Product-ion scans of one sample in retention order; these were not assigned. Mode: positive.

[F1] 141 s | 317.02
pk 270.7796 8;
pk 285.1516 10;
pk 288.8047 12;
pk 293.1403 51;
pk 293.7579 100;
pk 298.3072 6;
pk 299.0924 10;
pk 307.0133 6;
pk 308.2816 7;
pk 309.0158 6

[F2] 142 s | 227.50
pk 135.0655 21;
pk 142.1333 31;
pk 177.1983 24;
pk 190.9326 26;
pk 199.0103 34;
pk 204.0168 24;
pk 209.0146 100;
pk 214.8719 37;
pk 215.8327 31;
pk 218.1971 39

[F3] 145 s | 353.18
pk 310.3009 27;
pk 318.3220 19;
pk 330.3133 21;
pk 334.0264 31;
pk 335.1749 28;
pk 338.6763 25;
pk 340.2123 26;
pk 343.8883 83;
pk 344.8525 33;
pk 347.3763 100

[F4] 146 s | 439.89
pk 313.2820 5;
pk 328.6977 12;
pk 329.3718 19;
pk 330.2999 100;
pk 349.1078 2;
pk 393.2669 2;
pk 420.6625 2;
pk 421.2694 3;
pk 422.1830 3;
pk 438.0868 2

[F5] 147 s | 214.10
pk 127.9452 3;
pk 141.0246 7;
pk 157.9511 100;
pk 168.1550 2;
pk 170.1241 1;
pk 182.0311 2;
pk 186.0580 3;
pk 190.8384 1;
pk 195.9290 6;
pk 199.1917 1

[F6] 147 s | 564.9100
pk 365.1475 100;
pk 366.1816 29;
pk 367.0857 65;
pk 407.1014 53;
pk 483.9268 43;
pk 526.8822 92;
pk 529.0707 32;
pk 530.7379 38;
pk 547.0015 27;
pk 553.6660 37

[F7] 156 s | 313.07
pk 149.0659 11;
pk 205.0157 27;
pk 281.1390 7;
pk 289.2829 14;
pk 289.9112 97;
pk 295.0035 55;
pk 303.8357 14;
pk 304.9537 8;
pk 306.2966 22;
pk 307.2800 100

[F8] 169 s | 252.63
pk 103.9978 41;
pk 134.0585 29;
pk 136.0099 29;
pk 198.1147 22;
pk 206.0872 14;
pk 216.1808 31;
pk 220.0049 25;
pk 234.1223 100;
pk 235.1374 36;
pk 238.8239 16

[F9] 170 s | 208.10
pk 103.0366 2;
pk 116.0283 2;
pk 120.9680 3;
pk 131.0219 17;
pk 143.9898 3;
pk 148.0430 100;
pk 148.9720 9;
pk 163.1460 2;
pk 190.0670 3;
pk 202.9123 10

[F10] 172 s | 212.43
pk 124.0643 100;
pk 142.1842 16;
pk 170.8936 17;
pk 180.0913 24;
pk 184.1146 19;
pk 188.9370 23;
pk 194.0957 54;
pk 202.9225 29;
pk 206.7918 25;
pk 209.1586 31

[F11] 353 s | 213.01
pk 94.9972 16;
pk 97.0509 7;
pk 124.9878 16;
pk 135.0855 18;
pk 143.1065 10;
pk 157.0892 27;
pk 167.1337 16;
pk 180.9493 14;
pk 183.1856 11;
pk 195.2048 100

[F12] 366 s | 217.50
pk 129.8708 67;
pk 146.9831 52;
pk 155.0689 83;
pk 160.9990 44;
pk 172.9868 63;
pk 175.1344 27;
pk 188.9935 25;
pk 190.1118 50;
pk 199.0687 100;
pk 203.1128 50

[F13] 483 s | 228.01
pk 159.9479 23;
pk 172.0249 50;
pk 186.7906 100;
pk 192.1013 15;
pk 200.1705 46;
pk 203.8493 45;
pk 204.8588 39;
pk 210.0765 42;
pk 215.9072 15;
pk 224.7826 16

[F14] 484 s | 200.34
pk 130.0114 32;
pk 144.1880 44;
pk 157.1534 19;
pk 159.0214 100;
pk 167.9732 25;
pk 170.1366 31;
pk 176.7945 68;
pk 182.1979 21;
pk 183.1183 27;
pk 185.1423 51

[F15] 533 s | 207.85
pk 110.1506 10;
pk 130.9660 13;
pk 133.9595 7;
pk 144.9806 5;
pk 147.9745 100;
pk 151.9889 8;
pk 164.1758 5;
pk 180.1522 19;
pk 184.9012 23;
pk 190.1653 32

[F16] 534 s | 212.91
pk 97.0329 11;
pk 131.1533 9;
pk 142.9052 9;
pk 153.0866 8;
pk 157.1556 18;
pk 171.0587 15;
pk 177.0724 28;
pk 180.8354 53;
pk 185.0894 43;
pk 195.0384 100

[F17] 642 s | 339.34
pk 196.1717 3;
pk 216.9500 85;
pk 218.1597 6;
pk 293.0994 16;
pk 294.1648 3;
pk 307.3381 4;
pk 311.0867 100;
pk 312.1650 22;
pk 321.1272 9;
pk 322.2419 2

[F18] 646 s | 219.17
pk 105.9938 18;
pk 121.0774 24;
pk 163.0908 42;
pk 173.1019 27;
pk 177.0900 15;
pk 191.1376 32;
pk 195.9845 16;
pk 201.1503 46;
pk 203.0675 100;
pk 204.2355 21

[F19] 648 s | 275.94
pk 114.0473 80;
pk 116.0871 4;
pk 160.0815 75;
pk 161.0620 100;
pk 162.1985 11;
pk 172.1890 4;
pk 253.2036 2;
pk 255.3031 2;
pk 257.2872 3;
pk 258.1183 4

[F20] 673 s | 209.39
pk 108.9879 50;
pk 123.0172 10;
pk 127.0587 70;
pk 135.0083 12;
pk 139.0038 19;
pk 153.0183 31;
pk 166.9692 21;
pk 173.1204 13;
pk 180.9218 6;
pk 191.1456 100

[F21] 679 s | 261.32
pk 84.0070 13;
pk 116.0113 47;
pk 130.0631 21;
pk 132.0916 15;
pk 146.1235 100;
pk 198.0972 23;
pk 200.2393 6;
pk 215.0127 14;
pk 243.1324 5;
pk 244.1639 9

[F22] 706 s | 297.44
pk 97.0323 1;
pk 109.0696 4;
pk 135.0623 54;
pk 141.0588 2;
pk 150.9404 19;
pk 166.0399 100;
pk 168.9865 67;
pk 199.9418 26;
pk 266.3223 2;
pk 279.2560 2

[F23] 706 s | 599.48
pk 188.0645 11;
pk 359.2148 2;
pk 373.1629 26;
pk 401.2804 5;
pk 429.3196 2;
pk 437.3346 2;
pk 501.3870 2;
pk 529.3482 2;
pk 567.4305 100;
pk 569.4419 2

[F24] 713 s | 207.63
pk 122.8671 17;
pk 148.0668 64;
pk 151.0202 16;
pk 179.0566 27;
pk 180.0648 32;
pk 184.9947 18;
pk 189.2037 100;
pk 190.2253 24;
pk 195.0526 21;
pk 203.8702 14

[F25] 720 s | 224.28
pk 107.9649 5;
pk 130.0971 4;
pk 144.1055 6;
pk 157.9665 4;
pk 167.9411 6;
pk 171.1003 4;
pk 178.1203 7;
pk 186.1433 100;
pk 188.1514 9;
pk 192.1189 6

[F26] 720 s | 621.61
pk 376.3248 28;
pk 377.4384 7;
pk 420.3732 5;
pk 452.3287 100;
pk 453.4162 24;
pk 545.3559 20;
pk 546.2743 6;
pk 589.4175 83;
pk 590.4283 30;
pk 603.1339 5

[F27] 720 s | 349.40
pk 193.2003 7;
pk 206.9351 13;
pk 233.1465 19;
pk 250.9839 19;
pk 252.1856 8;
pk 279.0460 50;
pk 313.2263 6;
pk 317.2159 13;
pk 331.1493 100;
pk 332.3103 17

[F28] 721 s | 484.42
pk 160.1301 13;
pk 182.1070 3;
pk 325.1931 11;
pk 341.2819 13;
pk 369.2377 100;
pk 458.7892 2;
pk 466.1676 9;
pk 467.2754 2;
pk 468.2063 3;
pk 475.0142 4

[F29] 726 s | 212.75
pk 156.9737 16;
pk 162.8744 23;
pk 170.2062 26;
pk 170.8992 63;
pk 177.2023 32;
pk 179.9091 51;
pk 185.1740 53;
pk 195.1990 100;
pk 203.9066 53;
pk 207.0855 20

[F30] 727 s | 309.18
pk 193.1190 13;
pk 209.1486 12;
pk 224.2425 13;
pk 250.7197 12;
pk 253.1450 18;
pk 263.3219 13;
pk 273.2509 69;
pk 291.2878 100;
pk 292.7829 35;
pk 300.2472 14

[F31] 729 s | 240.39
pk 94.8818 5;
pk 124.0846 40;
pk 144.9987 15;
pk 149.0540 5;
pk 150.1410 14;
pk 152.1750 9;
pk 161.0254 7;
pk 187.0415 19;
pk 204.1297 100;
pk 212.1270 7

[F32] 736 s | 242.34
pk 118.9119 6;
pk 124.1168 33;
pk 131.0145 7;
pk 145.1235 18;
pk 152.0788 12;
pk 159.1140 7;
pk 161.1349 9;
pk 162.1427 8;
pk 187.1633 16;
pk 204.1446 100

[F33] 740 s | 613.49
pk 188.1095 10;
pk 373.1677 33;
pk 581.4456 100;
pk 582.1346 1;
pk 595.3022 3

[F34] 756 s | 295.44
pk 158.9577 17;
pk 169.1394 8;
pk 227.0199 10;
pk 259.1621 12;
pk 263.2152 28;
pk 273.8565 11;
pk 277.2122 100;
pk 278.3066 21;
pk 279.3281 14;
pk 293.9379 14

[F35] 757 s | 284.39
pk 93.0395 12;
pk 132.0787 9;
pk 135.0478 28;
pk 141.0716 8;
pk 150.9731 100;
pk 152.1029 9;
pk 156.0788 9;
pk 168.9804 22;
pk 266.1463 98;
pk 267.2346 14

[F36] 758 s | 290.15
pk 198.1470 23;
pk 230.1798 22;
pk 232.1423 29;
pk 244.1454 18;
pk 254.1880 18;
pk 258.1929 26;
pk 262.1917 15;
pk 272.0680 100;
pk 273.0379 44;
pk 282.2618 21

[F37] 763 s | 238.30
pk 105.9741 13;
pk 106.9375 9;
pk 120.0409 7;
pk 143.9848 7;
pk 144.9795 21;
pk 146.1032 10;
pk 148.1302 11;
pk 157.9602 13;
pk 200.0976 100;
pk 202.2237 5

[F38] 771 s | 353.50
pk 195.1037 6;
pk 235.1347 32;
pk 253.2077 9;
pk 303.2133 13;
pk 317.2095 12;
pk 321.2761 37;
pk 322.2459 5;
pk 335.1984 100;
pk 336.1635 23;
pk 344.1606 12

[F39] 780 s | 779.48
pk 617.0569 8;
pk 635.0228 18;
pk 653.3595 29;
pk 671.2963 47;
pk 689.2456 55;
pk 706.7028 10;
pk 707.3123 48;
pk 725.2625 63;
pk 743.3699 81;
pk 761.2828 100

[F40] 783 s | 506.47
pk 275.2492 1;
pk 319.2958 4;
pk 363.2844 2;
pk 365.2717 16;
pk 366.3203 3;
pk 379.2251 100;
pk 380.2777 17;
pk 449.4555 2;
pk 488.2435 2

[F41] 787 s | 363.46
pk 193.0209 32;
pk 221.0987 20;
pk 232.9838 16;
pk 247.2362 28;
pk 265.1944 37;
pk 293.2319 55;
pk 331.1824 23;
pk 333.2402 34;
pk 345.2017 100;
pk 346.2552 16

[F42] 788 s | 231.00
pk 95.0305 12;
pk 131.1430 29;
pk 145.0358 11;
pk 157.1042 11;
pk 171.0996 35;
pk 184.8501 18;
pk 195.2198 17;
pk 212.1812 14;
pk 213.1389 100;
pk 223.2646 27

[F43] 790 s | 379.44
pk 188.1463 15;
pk 222.1178 16;
pk 242.9697 20;
pk 250.0692 39;
pk 265.0976 100;
pk 266.2726 18;
pk 275.0591 17;
pk 326.2734 27;
pk 361.1249 39;
pk 363.2485 25

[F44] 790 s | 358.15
pk 113.0022 23;
pk 129.9287 34;
pk 131.1763 46;
pk 191.0759 24;
pk 285.7210 21;
pk 322.3807 28;
pk 325.2762 26;
pk 326.2954 100;
pk 340.1508 55;
pk 341.0879 46

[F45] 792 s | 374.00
pk 187.9543 29;
pk 214.9851 35;
pk 261.2287 95;
pk 267.1457 24;
pk 297.1285 100;
pk 313.1781 35;
pk 355.2765 64;
pk 356.1103 90;
pk 364.2311 24;
pk 365.2772 24

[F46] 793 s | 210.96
pk 155.0073 19;
pk 165.1152 16;
pk 169.0921 35;
pk 175.0739 17;
pk 183.0633 47;
pk 193.0899 100;
pk 206.0924 48;
pk 207.0067 78;
pk 207.9467 62;
pk 208.9689 18

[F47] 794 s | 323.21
pk 236.9177 3;
pk 241.3049 2;
pk 251.7762 2;
pk 255.2391 9;
pk 273.2742 25;
pk 277.0901 2;
pk 280.0301 2;
pk 287.2294 4;
pk 291.2840 16;
pk 305.2558 100

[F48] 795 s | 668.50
pk 313.1513 41;
pk 350.2503 19;
pk 370.1838 65;
pk 469.3594 85;
pk 470.3825 23;
pk 568.3473 100;
pk 569.5276 38;
pk 578.4115 58;
pk 596.4773 18;
pk 650.3683 21

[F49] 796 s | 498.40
pk 160.0443 16;
pk 210.0254 2;
pk 339.3367 3;
pk 341.1778 11;
pk 369.1908 100;
pk 454.2571 1;
pk 462.5044 3;
pk 466.1566 5;
pk 479.9865 4;
pk 482.0095 2

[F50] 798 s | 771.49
pk 356.1817 2;
pk 374.0508 17;
pk 496.3560 3;
pk 513.3705 2;
pk 527.2334 6;
pk 545.2072 92;
pk 644.3756 4;
pk 738.8187 5;
pk 739.5117 100;
pk 753.4369 21

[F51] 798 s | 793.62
pk 533.4272 23;
pk 535.4665 25;
pk 567.3173 26;
pk 671.5195 14;
pk 676.4076 74;
pk 677.4418 26;
pk 734.8953 39;
pk 735.5193 100;
pk 736.4543 52;
pk 761.5415 13

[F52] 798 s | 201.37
pk 107.9464 86;
pk 131.0347 46;
pk 140.0540 25;
pk 145.1147 90;
pk 156.9498 41;
pk 159.1111 59;
pk 173.1896 100;
pk 174.1557 98;
pk 180.0487 29;
pk 183.0799 54

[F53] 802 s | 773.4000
pk 374.0816 12;
pk 375.0664 14;
pk 545.1968 44;
pk 546.1824 99;
pk 547.1631 19;
pk 739.8844 16;
pk 740.4943 100;
pk 741.5106 31;
pk 754.4216 12;
pk 755.4640 4

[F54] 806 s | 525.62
pk 357.8607 24;
pk 489.2532 38;
pk 490.1183 56;
pk 490.8723 22;
pk 493.3549 86;
pk 494.4090 50;
pk 496.5102 22;
pk 507.2565 77;
pk 508.2478 100;
pk 509.1287 28

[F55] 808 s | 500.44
pk 160.0395 7;
pk 161.1433 6;
pk 339.4189 6;
pk 341.1653 15;
pk 342.0751 7;
pk 343.2861 13;
pk 369.1819 23;
pk 370.1944 62;
pk 371.2789 100;
pk 468.3620 8

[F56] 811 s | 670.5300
pk 315.1862 42;
pk 350.2901 34;
pk 370.3095 65;
pk 372.2781 99;
pk 469.3608 86;
pk 471.2996 91;
pk 568.3485 77;
pk 570.3479 100;
pk 578.3505 48;
pk 580.4998 48

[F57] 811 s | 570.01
pk 407.4108 54;
pk 457.1617 100;
pk 458.5558 61;
pk 525.3190 34;
pk 533.1257 38;
pk 537.4473 84;
pk 538.1550 86;
pk 550.9606 63;
pk 552.4244 64;
pk 561.4298 52

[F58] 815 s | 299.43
pk 156.8555 6;
pk 203.0777 6;
pk 211.1491 6;
pk 239.2959 7;
pk 255.0343 100;
pk 269.2296 6;
pk 270.1292 5;
pk 276.0726 12;
pk 279.2496 6;
pk 281.3086 38

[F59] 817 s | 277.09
pk 149.0490 44;
pk 173.0415 75;
pk 175.0578 25;
pk 178.1287 27;
pk 188.0770 30;
pk 189.1631 20;
pk 235.2242 100;
pk 241.2125 33;
pk 248.9502 28;
pk 259.1789 81

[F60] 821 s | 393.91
pk 138.1416 15;
pk 170.0739 68;
pk 187.9937 89;
pk 204.9525 54;
pk 227.0485 22;
pk 361.3698 84;
pk 362.3316 13;
pk 377.2068 100;
pk 377.9678 63;
pk 384.3835 39

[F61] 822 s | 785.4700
pk 356.2869 3;
pk 374.0569 13;
pk 527.2390 2;
pk 545.1401 9;
pk 559.1865 78;
pk 658.2357 3;
pk 753.3971 100;
pk 767.3204 6

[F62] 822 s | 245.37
pk 90.9544 31;
pk 105.0898 19;
pk 133.0533 29;
pk 163.1291 11;
pk 185.0797 62;
pk 199.1342 94;
pk 208.1554 52;
pk 209.1310 30;
pk 210.2521 11;
pk 227.1794 100

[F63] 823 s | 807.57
pk 547.4677 18;
pk 549.4411 16;
pk 581.3988 12;
pk 685.5167 10;
pk 690.4244 57;
pk 691.4443 24;
pk 748.7028 13;
pk 749.4723 100;
pk 750.4690 44;
pk 775.5558 11

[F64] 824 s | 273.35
pk 117.1449 12;
pk 145.0194 13;
pk 159.1294 22;
pk 171.1326 14;
pk 173.1618 12;
pk 211.0711 14;
pk 213.0763 14;
pk 227.1280 23;
pk 237.1751 56;
pk 255.1567 100

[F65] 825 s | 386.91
pk 124.0231 12;
pk 155.9815 16;
pk 187.9172 49;
pk 204.9733 49;
pk 212.9037 9;
pk 226.9865 13;
pk 354.3929 57;
pk 355.2366 9;
pk 370.2128 100;
pk 370.9920 69

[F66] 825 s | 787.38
pk 374.0630 9;
pk 375.0931 8;
pk 545.2289 2;
pk 546.1642 3;
pk 559.2345 34;
pk 560.2131 86;
pk 561.1830 15;
pk 753.7798 10;
pk 754.4840 100;
pk 755.5918 24

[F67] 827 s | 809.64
pk 548.5404 13;
pk 550.4222 19;
pk 690.8110 15;
pk 691.5585 49;
pk 692.4769 29;
pk 749.6772 22;
pk 750.5356 100;
pk 751.4630 57;
pk 752.4874 14;
pk 776.4884 13

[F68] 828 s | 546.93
pk 385.2444 21;
pk 430.4944 28;
pk 434.2924 60;
pk 485.1813 33;
pk 489.4329 32;
pk 502.2717 21;
pk 511.2156 23;
pk 514.2286 30;
pk 528.3387 100;
pk 529.3785 33

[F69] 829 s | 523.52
pk 295.9377 11;
pk 382.2248 11;
pk 457.0754 40;
pk 457.7097 21;
pk 464.2766 14;
pk 491.6533 14;
pk 501.1845 26;
pk 505.2416 36;
pk 513.7402 100;
pk 514.3884 78

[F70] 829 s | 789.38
pk 376.1821 8;
pk 377.1567 7;
pk 549.1802 4;
pk 560.4223 18;
pk 561.3082 38;
pk 562.2228 68;
pk 563.3578 7;
pk 755.8890 17;
pk 756.4910 100;
pk 757.4640 22

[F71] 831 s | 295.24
pk 147.1693 17;
pk 158.8056 57;
pk 180.2262 12;
pk 200.0911 13;
pk 211.1413 19;
pk 223.1289 16;
pk 237.2125 34;
pk 252.9540 37;
pk 262.8641 88;
pk 277.1170 100

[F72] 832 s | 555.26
pk 303.7753 11;
pk 464.3584 11;
pk 496.4973 28;
pk 523.3085 10;
pk 524.2511 20;
pk 533.8585 16;
pk 537.2616 30;
pk 539.2538 13;
pk 546.0857 100;
pk 546.9494 22

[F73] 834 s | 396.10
pk 170.1503 39;
pk 171.0806 21;
pk 178.0721 17;
pk 189.9963 30;
pk 191.1155 16;
pk 207.0267 16;
pk 228.0519 15;
pk 363.3450 77;
pk 378.7253 31;
pk 379.4003 100

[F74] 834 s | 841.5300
pk 705.2340 64;
pk 781.7201 36;
pk 783.2239 40;
pk 794.2000 41;
pk 805.0111 64;
pk 807.5575 38;
pk 808.9749 56;
pk 810.5938 46;
pk 823.0194 100;
pk 825.6854 43

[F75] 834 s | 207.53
pk 122.8490 14;
pk 133.0455 17;
pk 145.1481 11;
pk 147.1938 18;
pk 149.1125 12;
pk 151.0899 8;
pk 165.0884 20;
pk 189.1272 100;
pk 192.1127 16;
pk 202.8568 9

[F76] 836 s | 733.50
pk 304.2632 4;
pk 322.1835 11;
pk 336.2234 43;
pk 489.3050 2;
pk 507.1831 48;
pk 585.4072 1;
pk 606.3257 3;
pk 701.4045 100;
pk 702.2965 1;
pk 715.5209 5

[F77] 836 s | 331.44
pk 131.0604 10;
pk 141.1377 13;
pk 212.2380 11;
pk 213.1433 20;
pk 237.1402 8;
pk 252.1960 9;
pk 261.1799 14;
pk 299.1983 23;
pk 313.0793 100;
pk 314.2366 11

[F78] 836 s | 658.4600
pk 460.4885 36;
pk 491.2280 46;
pk 549.4081 41;
pk 555.3697 35;
pk 556.3390 42;
pk 586.3951 49;
pk 615.3892 48;
pk 626.4651 100;
pk 627.2703 37;
pk 640.2309 42

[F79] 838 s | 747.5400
pk 585.2908 3;
pk 603.2990 8;
pk 621.2585 20;
pk 638.5934 3;
pk 639.2286 46;
pk 657.2436 67;
pk 675.3072 71;
pk 693.2581 75;
pk 711.2686 86;
pk 729.2858 100

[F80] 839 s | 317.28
pk 159.0468 3;
pk 201.1890 3;
pk 217.1272 63;
pk 241.2098 3;
pk 257.1609 3;
pk 263.1512 8;
pk 270.1741 3;
pk 274.3122 8;
pk 285.1704 100;
pk 299.1830 15

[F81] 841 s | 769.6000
pk 653.4738 15;
pk 671.5255 49;
pk 672.5115 14;
pk 707.6293 4;
pk 725.6273 16;
pk 726.6989 8;
pk 733.5636 8;
pk 737.4092 11;
pk 751.5659 100;
pk 752.6854 40

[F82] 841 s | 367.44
pk 170.1507 34;
pk 195.0937 94;
pk 249.1329 54;
pk 317.3083 16;
pk 331.2094 67;
pk 335.2566 37;
pk 336.0826 10;
pk 337.2487 42;
pk 349.2419 100;
pk 350.2396 35

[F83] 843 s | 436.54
pk 144.9508 20;
pk 377.9652 18;
pk 391.1322 18;
pk 398.1143 44;
pk 400.2599 25;
pk 404.1017 40;
pk 418.2892 100;
pk 419.3845 49;
pk 421.2373 24;
pk 427.2205 32

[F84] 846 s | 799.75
pk 374.1233 11;
pk 559.1910 84;
pk 560.2264 3;
pk 687.6191 4;
pk 755.8468 2;
pk 764.6407 2;
pk 767.4454 100;
pk 768.5688 4;
pk 781.5629 13;
pk 782.7784 3

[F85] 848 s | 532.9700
pk 435.9922 49;
pk 468.1020 77;
pk 486.9955 39;
pk 504.4577 47;
pk 505.4190 44;
pk 510.0384 66;
pk 514.2001 100;
pk 515.3247 67;
pk 522.9185 47;
pk 523.9186 57

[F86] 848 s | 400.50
pk 138.0819 7;
pk 170.0520 50;
pk 187.9927 65;
pk 189.0959 6;
pk 205.0175 32;
pk 240.9622 16;
pk 368.3507 79;
pk 383.7847 9;
pk 384.4470 100;
pk 391.3665 12

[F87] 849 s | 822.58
pk 659.4005 31;
pk 703.3489 93;
pk 704.4486 78;
pk 705.4840 25;
pk 749.4928 33;
pk 760.5337 34;
pk 763.4078 100;
pk 764.5089 44;
pk 778.5333 27;
pk 804.5323 50

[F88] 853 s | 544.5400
pk 398.8540 2;
pk 465.3285 17;
pk 465.9774 10;
pk 478.8398 5;
pk 479.5275 100;
pk 481.3151 2;
pk 482.0820 1;
pk 526.3085 1

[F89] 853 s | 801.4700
pk 374.0876 8;
pk 375.1327 6;
pk 376.2337 1;
pk 559.2277 32;
pk 560.1943 72;
pk 561.2085 13;
pk 768.4338 100;
pk 769.4840 23

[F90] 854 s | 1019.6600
pk 534.3679 12;
pk 581.3644 29;
pk 625.3432 24;
pk 682.4149 47;
pk 748.3821 14;
pk 765.4420 31;
pk 832.7814 16;
pk 888.2820 13;
pk 1001.4896 100;
pk 1002.5806 35

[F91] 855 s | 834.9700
pk 603.2561 26;
pk 638.6506 25;
pk 671.5858 26;
pk 724.3154 27;
pk 776.8716 46;
pk 785.4617 27;
pk 802.7589 47;
pk 813.2755 52;
pk 816.5348 100;
pk 817.4896 37

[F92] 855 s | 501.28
pk 150.0968 100;
pk 198.0632 29;
pk 370.4262 12;
pk 371.1601 16;
pk 398.6587 75;
pk 464.9460 48;
pk 483.3875 11;
pk 487.3140 17;
pk 491.5904 11;
pk 492.3976 13

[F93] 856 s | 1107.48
pk 975.3002 35;
pk 976.2926 73;
pk 977.3679 29;
pk 1019.3003 43;
pk 1062.5653 61;
pk 1063.4203 100;
pk 1064.4397 49;
pk 1088.3577 54;
pk 1089.3423 94;
pk 1090.3490 43

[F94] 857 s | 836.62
pk 449.2747 11;
pk 477.2373 14;
pk 493.3408 9;
pk 596.3995 8;
pk 717.4141 20;
pk 774.5306 11;
pk 792.4718 100;
pk 793.5237 36;
pk 818.5154 51;
pk 819.5616 29

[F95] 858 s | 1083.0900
pk 551.7408 28;
pk 673.2753 64;
pk 840.2135 28;
pk 1018.9218 36;
pk 1038.4459 63;
pk 1039.5277 26;
pk 1046.6074 28;
pk 1051.8141 24;
pk 1065.2836 100;
pk 1066.3889 39

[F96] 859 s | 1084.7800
pk 553.4236 29;
pk 673.6904 34;
pk 675.4166 27;
pk 774.3794 29;
pk 858.1812 44;
pk 936.1671 35;
pk 1040.1571 27;
pk 1066.1292 44;
pk 1066.7994 27;
pk 1067.4364 100

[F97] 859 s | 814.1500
pk 561.2406 100;
pk 652.3502 28;
pk 666.0401 18;
pk 674.5935 17;
pk 707.3092 19;
pk 755.5568 19;
pk 769.8400 17;
pk 781.3727 15;
pk 795.4724 50;
pk 802.6903 20

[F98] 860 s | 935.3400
pk 303.2515 6;
pk 586.3115 6;
pk 671.2924 23;
pk 689.3199 14;
pk 699.2526 100;
pk 756.3441 46;
pk 774.3125 34;
pk 907.2391 4;
pk 916.7826 4;
pk 917.4503 18

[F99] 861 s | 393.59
pk 138.0110 7;
pk 170.0733 46;
pk 188.0100 64;
pk 189.0124 6;
pk 199.0648 6;
pk 204.9921 37;
pk 206.0091 4;
pk 227.0221 16;
pk 361.3737 77;
pk 377.4366 100

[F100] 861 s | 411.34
pk 200.9592 76;
pk 241.1071 43;
pk 273.2525 100;
pk 301.1380 98;
pk 341.1534 84;
pk 361.3064 39;
pk 373.2631 25;
pk 381.3053 45;
pk 386.3872 37;
pk 393.2415 86

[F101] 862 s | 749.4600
pk 336.2199 23;
pk 337.2393 18;
pk 338.3303 2;
pk 521.3096 16;
pk 522.2961 38;
pk 523.2761 5;
pk 621.3535 3;
pk 715.7950 9;
pk 716.4652 100;
pk 717.4502 20

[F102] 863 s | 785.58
pk 356.3109 1;
pk 374.1847 11;
pk 545.3789 2;
pk 559.2133 85;
pk 637.5502 2;
pk 658.3861 2;
pk 672.4850 2;
pk 753.5120 100;
pk 766.5754 6;
pk 767.6647 3

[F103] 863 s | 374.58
pk 138.0620 26;
pk 139.0687 4;
pk 170.0244 100;
pk 171.0695 16;
pk 226.9753 35;
pk 228.0447 8;
pk 291.1558 6;
pk 291.7889 8;
pk 348.9883 6;
pk 368.1495 3

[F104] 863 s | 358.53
pk 123.0005 26;
pk 140.0073 29;
pk 158.0171 28;
pk 158.9921 100;
pk 172.0829 17;
pk 186.0608 47;
pk 187.1088 24;
pk 200.1435 16;
pk 340.2300 60;
pk 341.0794 19

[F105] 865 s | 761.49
pk 517.1643 3;
pk 599.4391 6;
pk 617.3760 11;
pk 635.3041 24;
pk 653.2516 49;
pk 671.2646 65;
pk 689.2870 72;
pk 707.2592 76;
pk 725.2776 86;
pk 743.2762 100

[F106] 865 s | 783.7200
pk 653.5264 8;
pk 671.5463 33;
pk 672.6848 9;
pk 721.6864 4;
pk 739.6443 23;
pk 740.7231 9;
pk 747.6429 10;
pk 751.4006 4;
pk 765.6052 100;
pk 766.6686 44

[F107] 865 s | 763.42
pk 600.4828 4;
pk 618.3455 7;
pk 636.2943 17;
pk 654.2357 36;
pk 671.6545 7;
pk 672.2985 52;
pk 690.2604 56;
pk 708.2566 65;
pk 726.2416 82;
pk 744.2469 100

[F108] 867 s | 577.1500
pk 231.2088 6;
pk 241.2782 20;
pk 259.1078 34;
pk 277.1347 3;
pk 333.2962 4;
pk 351.2638 80;
pk 523.2825 3;
pk 541.1120 6;
pk 558.5497 20;
pk 559.2827 100

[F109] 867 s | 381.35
pk 173.1959 47;
pk 297.2581 28;
pk 307.1743 18;
pk 323.3803 22;
pk 345.2762 47;
pk 346.2406 18;
pk 348.9781 29;
pk 354.0528 31;
pk 363.1659 100;
pk 371.8040 51

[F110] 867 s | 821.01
pk 549.3594 14;
pk 561.4811 14;
pk 581.3822 9;
pk 690.4594 62;
pk 691.5535 11;
pk 708.5263 7;
pk 748.7085 19;
pk 749.5092 100;
pk 750.5305 16;
pk 789.7704 11

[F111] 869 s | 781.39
pk 351.4250 10;
pk 382.2018 8;
pk 391.1873 9;
pk 400.4415 100;
pk 635.2529 7;
pk 653.2468 13;
pk 671.2444 10;
pk 707.3101 7;
pk 761.3153 9;
pk 763.5947 9

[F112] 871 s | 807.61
pk 547.4267 14;
pk 549.3911 22;
pk 581.4009 15;
pk 690.3914 53;
pk 691.4681 23;
pk 701.4703 10;
pk 748.4263 10;
pk 749.4830 100;
pk 750.4701 40;
pk 775.5349 11

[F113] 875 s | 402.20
pk 170.0891 28;
pk 188.9760 23;
pk 190.0216 30;
pk 202.1146 47;
pk 370.2994 23;
pk 375.0072 27;
pk 384.0103 88;
pk 385.9094 100;
pk 392.6935 51;
pk 393.3918 21

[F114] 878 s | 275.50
pk 131.1113 12;
pk 132.8758 16;
pk 187.1829 32;
pk 188.0807 81;
pk 188.9922 25;
pk 215.1099 11;
pk 217.2225 13;
pk 239.2472 48;
pk 247.1658 22;
pk 257.2154 100

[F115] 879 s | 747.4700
pk 304.2442 3;
pk 336.2151 36;
pk 521.2345 41;
pk 599.3422 1;
pk 620.2490 3;
pk 715.4448 100

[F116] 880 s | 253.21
pk 167.1842 10;
pk 185.1018 10;
pk 197.1792 47;
pk 207.0941 15;
pk 211.0892 14;
pk 218.2533 13;
pk 225.1689 22;
pk 234.9893 100;
pk 235.7555 23;
pk 238.9855 21

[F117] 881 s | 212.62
pk 83.0395 30;
pk 135.1023 20;
pk 142.1526 13;
pk 157.0744 47;
pk 171.1808 100;
pk 175.0130 21;
pk 185.1895 60;
pk 193.9055 38;
pk 195.1594 52;
pk 197.9039 44

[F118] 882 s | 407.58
pk 169.9952 57;
pk 187.9951 69;
pk 204.9845 25;
pk 255.0372 19;
pk 275.1533 10;
pk 371.2057 9;
pk 375.4532 96;
pk 389.4780 18;
pk 391.4233 100;
pk 398.1635 10

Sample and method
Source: Hyalidium penicilliforme
Instrument: LTQ Advantage Max spectrometer
Method: LTQ Advantage Max
Project: Cyanobacteria, Hyalidium penicilliforme
Repository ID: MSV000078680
